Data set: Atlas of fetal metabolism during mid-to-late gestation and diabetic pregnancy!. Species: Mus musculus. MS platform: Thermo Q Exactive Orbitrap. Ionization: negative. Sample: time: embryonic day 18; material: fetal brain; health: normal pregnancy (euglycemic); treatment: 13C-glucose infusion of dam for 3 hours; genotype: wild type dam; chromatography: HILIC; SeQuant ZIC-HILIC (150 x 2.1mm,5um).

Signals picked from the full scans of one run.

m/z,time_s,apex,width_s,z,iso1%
100.9699,1110,3.4e4,27,-,-
114.9995,1110,3.3e4,48,-,-
768.7324,1110,3.2e4,30,-,-
100.9911,1110,2.7e4,21,-,-
99.0046,1110,2.1e4,38,-,-
113.0590,1110,1.5e4,17,-,-
456.8318,1113,2.0e5,17,-,-
522.8028,1113,1.7e5,17,-,-
363.8578,1113,1.2e5,14,-,-
562.7953,1113,9.0e4,14,-,-
100.9805,1113,6.2e4,21,-,-
288.8941,1117,1.4e5,17,-,-
182.9344,1117,5.6e4,134,-,-
246.9024,1117,5.5e4,17,-,-
328.8862,1117,3.3e4,14,-,-
382.8159,1120,1.9e5,17,-,-
178.9322,1120,8.4e4,27,-,-
548.7433,1120,8.3e4,14,-,-
222.9221,1120,8.0e4,38,-,-
187.9326,1120,7.2e4,24,-,-
426.8055,1120,6.0e4,14,-,-
328.8474,1120,5.0e4,17,-,-
384.8138,1120,4.0e4,17,-,-
105.9342,1120,3.3e4,21,-,-
266.9123,1120,2.9e4,21,-,-
269.8785,1120,2.7e4,24,-,-
184.9319,1120,2.1e4,124,-,-
103.0132,1120,1.7e4,543,-,-
464.7609,1124,2.0e5,14,-,-
304.8679,1124,1.9e5,31,-,-
161.9557,1124,9.2e4,38,-,-
262.8764,1124,9.1e4,31,-,-
202.9383,1124,7.5e4,38,-,-
564.7168,1124,6.8e4,14,-,-
586.6982,1124,5.8e4,14,-,-
466.7587,1124,5.4e4,10,-,-
520.7265,1124,3.6e4,14,-,-
702.6268,1124,3.6e4,17,-,-
160.9392,1124,3.5e4,37,-,-
183.0277,1124,3.1e4,120,-,-
138.9339,1124,2.1e4,24,-,-
182.9022,1124,1.9e4,14,-,-
155.1060,1124,1.9e4,30,-,-
141.0903,1124,1.4e4,21,-,-
398.7896,1127,1.6e5,31,-,-
480.7347,1127,1.5e5,30,-,-
404.8236,1127,9.2e4,27,-,-
442.7795,1127,8.4e4,30,-,-
580.6910,1127,7.9e4,37,-,-
344.8212,1127,7.3e4,27,-,-
602.6724,1127,6.1e4,14,-,-
542.7346,1127,5.9e4,20,-,-
400.7875,1127,4.8e4,24,-,-
618.6457,1127,4.8e4,41,-,-
158.9484,1127,4.7e4,31,-,-
504.7791,1127,4.2e4,24,-,-
360.8340,1127,3.6e4,20,-,-
444.7770,1127,2.5e4,34,-,-
682.6442,1127,2.4e4,41,-,-
544.7327,1127,1.7e4,17,-,-
86.0230,1127,1.4e4,24,-,-
156.0648,1127,1.3e4,20,-,-
116.9710,1131,1.7e5,20,-,-
159.0046,1131,6.5e4,37,-,-
98.9467,1131,5.7e4,14,-,-
160.9690,1131,5.1e4,31,-,-
482.7325,1131,4.9e4,37,-,-
116.9646,1131,4.9e4,31,-,-
72.9744,1131,4.8e4,20,-,-
216.9293,1131,4.7e4,38,-,-
202.8998,1131,4.4e4,27,-,-
680.6454,1131,4.4e4,41,-,-
642.6903,1131,4.0e4,41,-,-
718.6014,1131,3.8e4,34,-,-
163.9349,1131,2.6e4,34,-,-
306.8659,1131,2.5e4,27,-,-
220.9211,1131,2.1e4,20,-,-
180.9503,1131,2.0e4,27,-,-
184.9510,1131,2.0e4,206,-,-
620.6437,1131,1.8e4,48,-,-
166.9346,1131,1.6e4,24,-,-
116.9532,1134,1.8e5,20,-,-
496.7086,1134,1.7e5,58,-,-
414.7635,1134,1.7e5,55,-,-
238.8961,1134,1.2e5,30,-,-
520.7528,1134,1.0e5,41,-,-
116.9908,1134,9.3e4,31,-,-
134.9683,1134,8.7e4,37,-,-
156.9377,1134,8.1e4,96,-,-
596.6647,1134,8.1e4,58,-,-
160.9247,1134,8.1e4,17,-,-
558.7084,1134,7.8e4,55,-,-
72.9610,1134,7.3e4,17,-,-
285.8525,1134,6.9e4,30,-,-
498.7067,1134,6.3e4,58,-,-
244.9302,1134,5.9e4,38,-,-
116.9633,1134,5.4e4,37,-,-
198.8714,1134,5.4e4,17,-,-
236.8191,1134,4.7e4,13,-,-
560.7070,1134,4.6e4,41,-,-
154.8920,1134,4.2e4,17,-,-
196.9242,1134,3.9e4,31,-,-
198.9335,1134,3.5e4,27,-,-
138.9213,1134,3.5e4,34,-,-
582.6887,1134,3.4e4,48,-,-
517.7164,1134,3.2e4,31,-,-
236.8989,1134,3.2e4,20,-,-
569.6987,1134,2.8e4,34,-,-
280.8484,1134,2.7e4,17,-,-
154.9345,1134,2.7e4,23,-,-
72.9844,1134,2.6e4,30,-,-
619.6764,1134,2.6e4,31,-,-
796.5758,1134,2.5e4,48,-,-
509.7295,1134,2.4e4,31,-,-
150.9452,1134,2.3e4,34,-,-
552.6739,1134,2.3e4,45,-,-
95.9736,1134,2.0e4,27,-,-
604.7343,1134,2.0e4,38,-,-
500.7435,1134,2.0e4,23,-,-
601.6969,1134,2.0e4,31,-,-
720.5999,1134,2.0e4,55,-,-
237.1328,1134,1.8e4,365,-,-
139.9555,1134,1.8e4,20,-,-
202.9441,1134,1.6e4,17,-,-
139.9915,1134,1.6e4,20,-,-
294.8239,1137,2.0e5,23,-,-
177.9296,1137,1.8e5,27,-,-
141.9718,1137,1.7e5,37,-,-
458.7534,1137,1.6e5,45,-,-
115.9738,1137,1.6e5,31,-,-
376.7692,1137,1.4e5,23,-,-
242.8934,1137,1.4e5,27,-,-
256.8684,1137,1.2e5,23,-,-
430.7371,1137,9.3e4,58,-,-
382.8417,1137,9.3e4,24,-,-
422.7954,1137,8.5e4,27,-,-
301.8263,1137,8.5e4,23,-,-
360.8600,1137,7.9e4,23,-,-
232.9036,1137,7.6e4,75,-,-
460.7512,1137,7.3e4,34,-,-
658.6647,1137,7.2e4,55,-,-
174.9223,1137,6.2e4,31,-,-
416.7615,1137,6.0e4,41,-,-
203.9066,1137,5.8e4,30,-,-
498.7713,1137,5.8e4,27,-,-
100.9629,1137,5.8e4,31,-,-
159.9635,1137,5.2e4,27,-,-
432.7353,1137,5.0e4,48,-,-
620.7085,1137,4.9e4,58,-,-
97.9632,1137,4.9e4,31,-,-
150.9576,1137,4.8e4,55,-,-
660.6626,1137,4.6e4,34,-,-
612.6382,1137,4.5e4,52,-,-
179.9089,1137,4.4e4,27,-,-
514.6799,1137,4.3e4,55,-,-
392.7818,1137,4.3e4,24,-,-
376.8079,1137,4.3e4,27,-,-
118.9999,1137,4.3e4,34,-,-
284.8840,1137,4.1e4,30,-,-
634.6195,1137,4.0e4,55,-,-
130.9734,1137,3.9e4,37,-,-
182.9086,1137,3.8e4,23,-,-
141.9529,1137,3.3e4,31,-,-
636.6180,1137,3.2e4,34,-,-
576.6802,1137,3.2e4,52,-,-
357.7924,1137,3.2e4,13,-,-
219.8805,1137,3.1e4,20,-,-
614.6359,1137,2.8e4,44,-,-
303.8241,1137,2.7e4,17,-,-
758.6193,1137,2.7e4,51,-,-
536.6992,1137,2.6e4,41,-,-
608.6858,1137,2.5e4,34,-,-
276.8934,1137,2.5e4,41,-,-
201.9435,1137,2.5e4,31,-,-
798.5741,1137,2.5e4,31,-,-
179.9278,1137,2.4e4,27,-,-
500.7693,1137,2.2e4,17,-,-
224.8818,1137,2.2e4,24,-,-
894.4679,1137,2.0e4,45,-,-
818.5564,1137,1.9e4,48,-,-
240.8617,1137,1.9e4,20,-,-
341.8184,1137,1.9e4,45,-,-
120.9601,1137,1.8e4,17,-,-
858.5092,1137,1.5e4,48,-,-
310.8366,1137,1.4e4,20,-,-
474.7271,1141,1.6e5,55,-,-
116.9437,1141,1.6e5,27,-,-
97.9821,1141,1.5e5,34,-,-
536.7266,1141,1.5e5,55,-,-
240.8558,1141,1.1e5,23,-,-
172.9154,1141,9.8e4,96,-,-
512.6821,1141,9.6e4,58,-,-
400.8134,1141,8.4e4,23,-,-
476.7250,1141,8.1e4,31,-,-
194.9475,1141,7.6e4,71,-,-
636.6824,1141,7.2e4,55,-,-
574.6823,1141,6.8e4,55,-,-
538.7249,1141,6.5e4,55,-,-
674.6379,1141,5.2e4,52,-,-
198.8941,1141,5.1e4,24,-,-
